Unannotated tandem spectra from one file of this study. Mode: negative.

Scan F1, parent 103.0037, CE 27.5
-----
103.0037 | 7
59.0138 | 100
-----

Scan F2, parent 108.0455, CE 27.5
-----
108.0455 | 100
108.0216 | 4
107.0377 | 9
-----

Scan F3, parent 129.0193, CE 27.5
-----
129.0194 | 7
85.0295 | 100
-----

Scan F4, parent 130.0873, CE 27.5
-----
130.0873 | 100
-----

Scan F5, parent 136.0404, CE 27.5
-----
136.0404 | 19
92.0505 | 100
-----

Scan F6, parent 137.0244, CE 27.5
-----
137.0244 | 39
93.0345 | 100
-----

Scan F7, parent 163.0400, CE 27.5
-----
163.0400 | 10
119.0502 | 100
-----

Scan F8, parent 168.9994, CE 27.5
-----
168.9994 | 14
152.9680 | 13
150.9888 | 100
76.9700 | 6
-----

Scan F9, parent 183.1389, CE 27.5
-----
183.1390 | 100
129.2974 | 1
92.2314 | 2
72.8317 | 1
64.0224 | 1
-----

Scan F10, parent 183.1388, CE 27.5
-----
183.1390 | 100
152.9823 | 1
52.1839 | 1
-----

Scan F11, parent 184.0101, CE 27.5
-----
184.0103 | 100
165.9911 | 23
126.0564 | 20
113.0720 | 32
110.0610 | 21
70.9850 | 17
-----

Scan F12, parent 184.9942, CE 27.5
-----
184.9946 | 4
159.0149 | 100
142.0257 | 9
124.9992 | 4
117.0043 | 24
110.9852 | 14
99.0200 | 8
78.9590 | 5
-----

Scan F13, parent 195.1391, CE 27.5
-----
195.1391 | 100
177.1282 | 2
114.0275 | 1
-----

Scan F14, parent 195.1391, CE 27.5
-----
195.1392 | 100
177.1284 | 5
59.0137 | 1
-----

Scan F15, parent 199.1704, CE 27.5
-----
199.1704 | 100
128.0076 | 1
-----

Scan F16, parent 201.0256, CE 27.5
-----
201.0256 | 17
174.9921 | 5
159.0147 | 5
157.0356 | 9
86.0248 | 4
59.0138 | 100
-----

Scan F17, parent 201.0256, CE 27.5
-----
201.0256 | 22
157.0354 | 10
59.0138 | 100
-----

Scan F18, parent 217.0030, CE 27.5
-----
217.0031 | 30
174.9923 | 46
59.0138 | 100
-----

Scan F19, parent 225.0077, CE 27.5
-----
225.0077 | 100
208.9763 | 69
74.9906 | 3
-----

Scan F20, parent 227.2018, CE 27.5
-----
227.2018 | 100
209.1183 | 1
183.1392 | 1
-----

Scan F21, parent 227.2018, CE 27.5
-----
227.2018 | 100
-----

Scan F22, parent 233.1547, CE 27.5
-----
233.1548 | 100
59.0138 | 1
-----

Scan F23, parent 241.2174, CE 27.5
-----
241.2174 | 100
132.8439 | 1
-----

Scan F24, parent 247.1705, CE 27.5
-----
247.1704 | 100
-----

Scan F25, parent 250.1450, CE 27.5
-----
250.1450 | 100
-----

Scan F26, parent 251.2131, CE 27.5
-----
251.2132 | 100
-----

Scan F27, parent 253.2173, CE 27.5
-----
253.2174 | 100
59.0137 | 2
-----

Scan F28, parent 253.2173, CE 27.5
-----
253.2174 | 100
59.0137 | 2
-----

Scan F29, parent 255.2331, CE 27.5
-----
255.2331 | 100
175.1396 | 1
-----

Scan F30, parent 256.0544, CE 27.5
-----
256.0548 | 94
194.0544 | 23
180.0388 | 30
166.0591 | 100
165.0559 | 24
150.0641 | 14
134.0330 | 8
108.0536 | 16
73.9965 | 10
72.9931 | 40
-----

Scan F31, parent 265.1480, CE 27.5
-----
265.1480 | 100
96.9600 | 72
-----

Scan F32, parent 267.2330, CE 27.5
-----
267.2331 | 100
59.0139 | 1
-----

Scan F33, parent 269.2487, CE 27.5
-----
269.2487 | 100
-----

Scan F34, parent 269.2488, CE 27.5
-----
269.2488 | 100
265.7168 | 1
119.0490 | 1
-----

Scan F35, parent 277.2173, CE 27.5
-----
277.2174 | 100
117.8435 | 1
73.9843 | 1
-----

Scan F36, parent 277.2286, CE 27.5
-----
277.2289 | 100
199.0457 | 1
97.0409 | 1
68.0014 | 4
-----

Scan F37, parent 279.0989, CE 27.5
-----
279.1018 | 100
235.1088 | 36
164.0719 | 34
163.0877 | 41
115.0036 | 35
101.0244 | 27
89.0244 | 63
71.0250 | 54
71.0138 | 62
59.0138 | 83
-----

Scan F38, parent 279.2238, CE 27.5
-----
279.2240 | 100
256.8543 | 1
238.9260 | 1
123.8623 | 1
-----

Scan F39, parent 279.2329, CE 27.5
-----
279.2361 | 100
272.0548 | 1
261.2223 | 1
222.9617 | 1
181.2283 | 1
109.1449 | 1
106.0401 | 1
59.0138 | 1
-----

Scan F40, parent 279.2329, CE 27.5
-----
279.2329 | 100
129.1429 | 1
66.9174 | 1
-----

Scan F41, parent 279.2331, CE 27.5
-----
279.2330 | 100
249.9722 | 1
56.9864 | 1
-----

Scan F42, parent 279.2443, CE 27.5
-----
279.2445 | 100
68.0015 | 1
-----

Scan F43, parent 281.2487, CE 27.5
-----
281.2488 | 100
-----

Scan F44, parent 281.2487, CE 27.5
-----
281.2487 | 100
-----

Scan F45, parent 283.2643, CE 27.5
-----
283.2644 | 100
-----

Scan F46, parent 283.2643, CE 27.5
-----
283.2643 | 100
268.0374 | 3
76.9082 | 1
-----

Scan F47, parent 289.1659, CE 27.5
-----
289.1630 | 64
257.1394 | 78
225.1137 | 42
213.1496 | 17
207.1028 | 17
181.1235 | 80
163.1127 | 42
125.0972 | 100
97.0658 | 11
71.0502 | 17
-----

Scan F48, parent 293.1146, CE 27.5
-----
231.1136 | 11
184.0614 | 19
138.0561 | 100
124.0403 | 13
112.0405 | 11
110.0611 | 34
101.0244 | 15
89.0244 | 25
71.0138 | 15
59.0138 | 38
-----

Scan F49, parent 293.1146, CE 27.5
-----
293.1169 | 62
275.1041 | 56
164.0718 | 100
147.0453 | 29
129.1035 | 27
127.0513 | 57
101.0719 | 20
91.0553 | 19
85.0294 | 24
59.0138 | 23
-----

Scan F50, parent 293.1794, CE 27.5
-----
293.1795 | 100
96.9600 | 71
-----

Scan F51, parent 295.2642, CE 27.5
-----
295.2644 | 100
-----

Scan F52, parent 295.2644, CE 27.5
-----
295.2643 | 100
242.1838 | 1
-----

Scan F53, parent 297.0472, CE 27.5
-----
297.0474 | 100
282.9954 | 6
281.0169 | 12
264.9844 | 36
223.0293 | 2
149.0095 | 54
-----

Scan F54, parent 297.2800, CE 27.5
-----
297.2798 | 100
286.0361 | 1
79.9575 | 1
-----

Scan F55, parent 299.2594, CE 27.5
-----
299.2592 | 100
282.9949 | 20
266.9623 | 4
150.9888 | 4
59.0138 | 99
-----

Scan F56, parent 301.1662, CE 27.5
-----
301.1663 | 100
285.1349 | 34
217.0722 | 70
161.0639 | 3
-----

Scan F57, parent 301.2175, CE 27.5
-----
301.2175 | 100
209.1178 | 1
-----

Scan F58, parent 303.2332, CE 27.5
-----
303.2332 | 100
179.3267 | 4
146.6493 | 4
136.0548 | 4
106.7522 | 3
93.5558 | 3
64.5317 | 3
57.3106 | 3
52.8893 | 3
-----

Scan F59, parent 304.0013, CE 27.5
-----
304.0005 | 31
203.9998 | 5
202.0272 | 5
162.0156 | 5
161.9893 | 30
161.0120 | 15
160.0161 | 14
159.0148 | 4
61.9883 | 100
59.0138 | 20
-----

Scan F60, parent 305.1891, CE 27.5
-----
225.8293 | 71
164.7928 | 82
108.1248 | 63
65.9390 | 63
59.0138 | 100
-----

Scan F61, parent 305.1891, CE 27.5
-----
233.1908 | 100
59.0139 | 30
-----

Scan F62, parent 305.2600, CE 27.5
-----
305.2601 | 100
106.0411 | 3
95.0253 | 1
91.0526 | 1
50.9885 | 1
-----

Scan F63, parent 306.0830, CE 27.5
-----
174.0451 | 22
149.0455 | 15
124.0406 | 12
112.0403 | 63
89.0243 | 15
84.0453 | 22
82.0298 | 22
71.0139 | 19
59.0138 | 100
57.0345 | 15
-----

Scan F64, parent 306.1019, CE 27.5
-----
262.1118 | 18
133.0693 | 100
-----

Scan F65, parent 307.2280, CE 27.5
-----
307.2282 | 100
-----

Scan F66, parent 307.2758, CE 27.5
-----
307.2758 | 100
-----

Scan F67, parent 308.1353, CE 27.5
-----
59.0138 | 100
-----

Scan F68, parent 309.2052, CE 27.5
-----
309.2052 | 32
227.2018 | 100
59.0138 | 15
-----

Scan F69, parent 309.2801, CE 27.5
-----
309.2802 | 100
103.8698 | 1
83.0309 | 1
-----

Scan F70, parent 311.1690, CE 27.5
-----
311.1691 | 100
183.0121 | 19
98.9557 | 1
-----

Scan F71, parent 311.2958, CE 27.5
-----
311.2958 | 100
233.9243 | 1
-----

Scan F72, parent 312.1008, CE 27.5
-----
312.1007 | 100
297.0770 | 86
279.0662 | 11
269.0822 | 25
267.0662 | 10
251.0704 | 7
239.0713 | 7
222.0527 | 8
175.0401 | 26
121.0295 | 18
-----

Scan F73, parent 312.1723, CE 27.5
-----
312.1722 | 100
184.0152 | 8
183.0120 | 9
98.9557 | 1
-----

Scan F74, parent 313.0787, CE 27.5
-----
297.0475 | 3
93.0011 | 9
91.0220 | 100
74.9907 | 20
-----

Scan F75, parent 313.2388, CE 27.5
-----
313.2386 | 16
255.2333 | 49
75.0087 | 100
-----

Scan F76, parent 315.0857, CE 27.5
-----
184.0727 | 3
130.0875 | 3
59.0138 | 100
-----

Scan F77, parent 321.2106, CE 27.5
-----
321.2107 | 100
96.9600 | 68
-----

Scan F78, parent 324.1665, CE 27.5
-----
130.0873 | 100
59.0138 | 3
-----

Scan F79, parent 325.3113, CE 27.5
-----
325.3115 | 100
166.8232 | 1
117.9142 | 1
-----

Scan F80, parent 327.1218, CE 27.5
-----
327.1227 | 21
159.1026 | 100
113.0971 | 5
-----

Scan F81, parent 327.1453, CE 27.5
-----
327.1451 | 11
165.0921 | 100
-----

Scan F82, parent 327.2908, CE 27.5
-----
327.2910 | 100
59.0138 | 90
-----

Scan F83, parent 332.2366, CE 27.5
-----
153.0941 | 84
142.9615 | 94
114.4240 | 95
113.0355 | 98
94.2982 | 100
86.6787 | 86
76.3783 | 88
-----

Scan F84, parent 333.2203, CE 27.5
-----
269.1165 | 100
190.0722 | 93
-----

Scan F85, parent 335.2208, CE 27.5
-----
335.2207 | 100
253.2185 | 31
117.0629 | 3
59.0139 | 25
-----

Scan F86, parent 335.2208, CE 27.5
-----
335.2204 | 36
253.2175 | 100
59.0139 | 13
-----

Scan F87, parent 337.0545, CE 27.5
-----
337.0538 | 7
149.0455 | 100
131.0349 | 7
89.0244 | 19
-----

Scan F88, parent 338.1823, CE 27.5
-----
130.0873 | 100
-----

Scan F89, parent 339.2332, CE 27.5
-----
339.2332 | 62
163.1129 | 100
-----

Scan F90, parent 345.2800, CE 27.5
-----
345.2801 | 100
-----

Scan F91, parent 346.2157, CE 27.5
-----
328.1532 | 95
247.1446 | 84
234.8376 | 96
161.0027 | 100
64.0851 | 83
53.9300 | 82
-----

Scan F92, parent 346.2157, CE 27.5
-----
234.6467 | 97
184.1430 | 100
97.8164 | 98
79.8123 | 86
69.6568 | 87
52.9157 | 80
-----

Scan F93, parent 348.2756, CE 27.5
-----
59.0138 | 100
-----

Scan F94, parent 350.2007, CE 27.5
-----
350.2011 | 78
96.9600 | 100
-----

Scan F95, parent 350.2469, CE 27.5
-----
246.9178 | 98
134.8800 | 84
107.3574 | 100
103.6119 | 95
98.7812 | 89
86.8612 | 91
57.7721 | 89
-----

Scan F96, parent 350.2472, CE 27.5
-----
350.2451 | 100
294.2304 | 69
276.8396 | 62
267.2519 | 66
96.9366 | 67
76.9651 | 55
-----

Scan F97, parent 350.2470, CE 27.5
-----
124.3009 | 81
102.8971 | 82
93.8120 | 78
87.6017 | 100
78.7149 | 75
67.6518 | 71
65.2361 | 82
55.0011 | 78
54.1574 | 70
52.9348 | 94
-----

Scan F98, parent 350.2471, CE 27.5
-----
346.9699 | 21
172.2164 | 21
152.8760 | 28
96.9600 | 100
-----

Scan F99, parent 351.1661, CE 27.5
-----
59.0138 | 100
-----

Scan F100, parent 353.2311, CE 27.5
-----
353.2311 | 22
271.2280 | 100
225.2224 | 67
-----

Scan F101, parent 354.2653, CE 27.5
-----
59.0138 | 100
-----

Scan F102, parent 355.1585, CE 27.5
-----
355.1585 | 98
116.9286 | 100
115.9208 | 16
100.9335 | 17
99.9258 | 47
84.9386 | 8
-----

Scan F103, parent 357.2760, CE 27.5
-----
199.7365 | 100
159.3103 | 96
119.6472 | 85
100.0191 | 79
92.0629 | 88
80.2937 | 82
54.7041 | 82
54.3486 | 76
-----

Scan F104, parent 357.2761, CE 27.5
-----
204.9633 | 100
125.8771 | 91
-----

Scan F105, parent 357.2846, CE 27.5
-----
60.0172 | 10
59.0138 | 100
-----

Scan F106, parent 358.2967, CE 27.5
-----
59.0138 | 100
-----

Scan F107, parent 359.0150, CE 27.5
-----
359.0164 | 28
317.0071 | 5
316.8984 | 28
298.8862 | 5
274.8874 | 22
256.8771 | 7
217.0031 | 100
201.0257 | 28
174.9924 | 37
59.0138 | 81
-----

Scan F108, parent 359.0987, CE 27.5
-----
359.0938 | 52
341.1143 | 5
237.0918 | 8
197.0456 | 100
179.0350 | 57
135.0451 | 21
123.0452 | 16
72.9930 | 60
-----

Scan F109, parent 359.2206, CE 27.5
-----
359.2209 | 55
277.2174 | 100
59.0138 | 20
-----

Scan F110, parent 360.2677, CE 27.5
-----
285.9322 | 100
228.1476 | 81
183.2295 | 76
94.1081 | 67
84.0504 | 73
56.0596 | 64
-----

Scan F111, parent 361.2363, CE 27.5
-----
361.2363 | 47
279.2332 | 100
59.0138 | 15
-----

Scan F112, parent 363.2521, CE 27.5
-----
363.2518 | 42
281.2488 | 100
59.0138 | 13
-----

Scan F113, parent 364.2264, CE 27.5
-----
364.2255 | 100
161.4654 | 19
160.3859 | 17
114.6527 | 18
103.4740 | 16
89.3764 | 17
89.2086 | 18
84.6781 | 17
70.1126 | 16
64.4949 | 16
-----

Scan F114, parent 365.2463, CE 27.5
-----
365.2419 | 100
227.7632 | 54
169.5943 | 51
118.3802 | 48
111.2264 | 50
86.3753 | 48
79.8822 | 50
79.7639 | 49
63.7551 | 42
62.4509 | 42
-----

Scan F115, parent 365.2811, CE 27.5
-----
214.7264 | 99
192.7110 | 89
148.2353 | 83
133.2536 | 100
123.3631 | 91
103.8787 | 88
77.6957 | 72
75.3997 | 82
55.7940 | 83
53.5506 | 71
-----

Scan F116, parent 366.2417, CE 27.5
-----
366.2420 | 100
330.2394 | 11
328.2196 | 37
212.7662 | 10
96.9601 | 22
66.8871 | 8
-----

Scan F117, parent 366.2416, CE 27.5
-----
366.2425 | 100
330.2368 | 28
93.0069 | 16
83.9854 | 13
-----

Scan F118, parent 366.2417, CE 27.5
-----
366.2420 | 100
330.2394 | 11
328.2196 | 37
212.7662 | 10
96.9601 | 22
66.8871 | 8
-----

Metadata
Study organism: Astragalus membranaceus
Mass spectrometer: Q Exactive
Title: Reference metabolome of Astragalus membranaceus, several tissues, redundant spectra removed
